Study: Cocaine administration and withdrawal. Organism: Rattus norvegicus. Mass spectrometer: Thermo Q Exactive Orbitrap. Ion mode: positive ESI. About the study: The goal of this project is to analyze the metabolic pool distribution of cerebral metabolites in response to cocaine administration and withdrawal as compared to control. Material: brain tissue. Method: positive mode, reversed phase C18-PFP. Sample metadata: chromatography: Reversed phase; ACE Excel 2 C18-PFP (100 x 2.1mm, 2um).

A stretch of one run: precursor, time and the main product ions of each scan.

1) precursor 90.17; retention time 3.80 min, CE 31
strong: 61.99 / 72.06
weak: 61.06 / 73.18

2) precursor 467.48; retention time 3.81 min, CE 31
strong: 450.29 / 458.69
weak: 207.55 / 221.18 / 229.60 / 243.09 / 251.65 / 265.05 / 273.63 / 295.69 / 317.60 / 414.84 / 436.70 / 459.50

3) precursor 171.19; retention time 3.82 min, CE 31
strong: 89.07
weak: 72.08 / 152.14 / 153.09

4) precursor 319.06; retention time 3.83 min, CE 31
strong: 272.11 / 300.16
weak: 167.14 / 168.24 / 271.48 / 273.24 / 277.16 / 286.10 / 290.23 / 301.11 / 302.11

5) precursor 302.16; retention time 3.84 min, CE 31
strong: 133.16 / 134.12
weak: 135.12 / 271.15 / 272.19

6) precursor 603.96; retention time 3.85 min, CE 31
strong: 300.99 / 302.06 / 303.10
weak: 271.10 / 272.19 / 286.18 / 304.25 / 305.36 / 355.29 / 434.94 / 452.04 / 455.10 / 467.57 / 469.26 / 486.05 / 490.10 / 553.90 / 572.96 / 585.87 / 587.10 / 588.88 / 593.95

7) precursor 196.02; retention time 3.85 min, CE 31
strong: 150.19
weak: 149.11 / 163.20 / 164.02

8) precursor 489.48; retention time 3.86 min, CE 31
strong: 472.30
weak: 177.07 / 207.65 / 221.09 / 229.56 / 243.20 / 251.68 / 265.09 / 273.50 / 295.16 / 295.81 / 309.21 / 317.76 / 339.62 / 427.85 / 436.70 / 450.24 / 458.88 / 480.68

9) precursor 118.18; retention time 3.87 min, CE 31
strong: 72.10

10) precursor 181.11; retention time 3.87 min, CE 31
strong: 133.17 / 134.10 / 135.11 / 148.97
weak: 132.33 / 160.96 / 162.04 / 163.07

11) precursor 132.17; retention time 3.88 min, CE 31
strong: 86.21

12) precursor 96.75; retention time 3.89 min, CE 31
strong: 55.09 / 69.14 / 79.17
weak: 67.18 / 68.23 / 97.15
